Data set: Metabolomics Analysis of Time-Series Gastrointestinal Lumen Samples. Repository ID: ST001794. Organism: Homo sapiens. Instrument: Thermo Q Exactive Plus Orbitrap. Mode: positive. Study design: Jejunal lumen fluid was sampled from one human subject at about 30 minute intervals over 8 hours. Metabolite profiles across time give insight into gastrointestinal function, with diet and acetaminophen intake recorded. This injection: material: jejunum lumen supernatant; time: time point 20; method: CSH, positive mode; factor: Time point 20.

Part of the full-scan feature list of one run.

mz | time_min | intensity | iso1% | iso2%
214.0679 | 0.06 | 1.2e5 | - | -
213.2283 | 0.08 | 1.3e5 | - | -
214.9581 | 0.08 | 1.2e5 | - | -
135.1021 | 0.11 | 4.8e5 | - | -
214.1517 | 0.12 | 1.8e5 | - | -
196.2191 | 0.14 | 9.1e4 | - | -
135.1021 | 0.18 | 4.6e5 | - | -
142.0044 | 0.19 | 2.6e5 | - | -
198.1773 | 0.19 | 2.3e5 | - | -
135.1021 | 0.22 | 4.9e5 | - | -
125.9868 | 0.24 | 2.3e5 | - | -
196.2194 | 0.27 | 9.1e4 | - | -
280.8912 | 0.28 | 9.2e4 | - | -
197.1682 | 0.30 | 1.1e5 | - | -
214.0713 | 0.30 | 2.3e5 | - | -
214.1130 | 0.30 | 1.4e5 | - | -
214.0295 | 0.32 | 2.3e5 | - | -
196.1810 | 0.32 | 1.7e5 | - | -
198.1785 | 0.32 | 1.7e5 | - | -
214.0678 | 0.32 | 1.0e5 | - | -
135.1021 | 0.33 | 4.9e5 | - | -
198.1967 | 0.33 | 1.3e5 | - | -
214.1166 | 0.37 | 1.3e5 | - | -
225.2101 | 0.38 | 5.2e5 | - | -
135.1021 | 0.38 | 4.9e5 | - | -
239.2258 | 0.38 | 3.9e5 | - | -
232.0284 | 0.38 | 3.7e5 | - | -
236.1686 | 0.38 | 3.5e5 | - | -
211.1944 | 0.38 | 2.6e5 | - | -
480.2798 | 0.38 | 4.4e5 | - | -
205.0981 | 0.38 | 4.1e5 | 19 | -
224.1140 | 0.38 | 4.1e5 | - | -
517.3327 | 0.38 | 3.2e5 | 33 | -
298.1158 | 0.38 | 3.1e5 | - | -
560.2653 | 0.38 | 2.6e5 | - | -
343.1250 | 0.38 | 2.4e5 | - | -
280.1402 | 0.38 | 2.3e5 | - | -
136.0763 | 0.38 | 2.1e5 | - | -
176.1039 | 0.38 | 2.1e5 | - | -
276.1451 | 0.38 | 2.0e5 | - | -
328.1404 | 0.38 | 1.9e5 | - | -
325.1142 | 0.38 | 1.7e5 | - | -
159.0771 | 0.38 | 1.7e5 | - | -
166.0539 | 0.38 | 1.4e5 | - | -
173.0928 | 0.38 | 1.2e5 | - | -
464.2851 | 0.39 | 5.4e5 | - | -
203.0534 | 0.39 | 4.0e5 | - | -
331.1879 | 0.39 | 4.0e5 | - | -
154.1232 | 0.39 | 3.1e5 | - | -
391.2207 | 0.39 | 2.7e5 | - | -
297.1548 | 0.39 | 2.5e5 | - | -
215.1398 | 0.39 | 2.5e5 | - | -
350.2555 | 0.39 | 2.0e5 | - | -
288.1819 | 0.39 | 1.7e5 | - | -
280.2648 | 0.39 | 1.5e5 | - | -
214.1551 | 0.39 | 1.4e5 | - | -
343.3335 | 0.39 | 1.4e5 | - | -
213.0992 | 0.39 | 1.2e5 | - | -
341.3180 | 0.39 | 1.1e5 | - | -
371.1920 | 0.40 | 1.6e5 | - | -
302.1417 | 0.40 | 9.7e4 | - | -
302.3067 | 0.40 | 9.4e4 | - | -
296.1707 | 0.41 | 5.1e5 | - | -
481.4021 | 0.41 | 4.7e5 | 30 | -
158.9648 | 0.41 | 3.5e5 | - | -
218.1523 | 0.41 | 2.8e5 | - | -
254.1622 | 0.41 | 2.6e5 | - | -
176.0666 | 0.41 | 2.4e5 | - | -
189.0744 | 0.41 | 2.3e5 | - | -
607.3843 | 0.41 | 2.2e5 | - | -
150.1132 | 0.41 | 1.7e5 | - | -
429.1766 | 0.41 | 1.6e5 | - | -
294.9404 | 0.41 | 1.4e5 | - | -
220.1683 | 0.41 | 1.2e5 | - | -
344.2295 | 0.41 | 1.2e5 | - | -
185.1157 | 0.41 | 1.2e5 | - | -
258.1111 | 0.41 | 1.1e5 | - | -
204.1241 | 0.41 | 1.0e5 | - | -
275.2787 | 0.41 | 9.2e4 | - | -
144.1389 | 0.41 | 8.7e4 | - | -
188.0714 | 0.42 | 5.2e5 | - | -
146.0930 | 0.42 | 5.1e5 | - | -
362.9278 | 0.42 | 3.6e5 | - | -
153.0665 | 0.42 | 3.1e5 | - | -
202.1812 | 0.42 | 2.5e5 | - | -
257.1022 | 0.42 | 2.5e5 | - | -
235.1200 | 0.42 | 2.5e5 | - | -
256.1765 | 0.42 | 2.2e5 | - | -
189.0531 | 0.42 | 2.1e5 | - | -
261.1322 | 0.42 | 2.1e5 | - | -
192.1604 | 0.42 | 2.0e5 | - | -
300.2031 | 0.42 | 1.7e5 | - | -
233.0796 | 0.42 | 1.7e5 | - | -
240.1815 | 0.42 | 1.6e5 | - | -
179.1187 | 0.42 | 1.6e5 | - | -
212.1502 | 0.42 | 1.6e5 | - | -
166.1082 | 0.42 | 1.6e5 | - | -
157.0979 | 0.42 | 1.5e5 | - | -
420.8867 | 0.42 | 1.4e5 | - | -
171.0286 | 0.42 | 1.3e5 | - | -
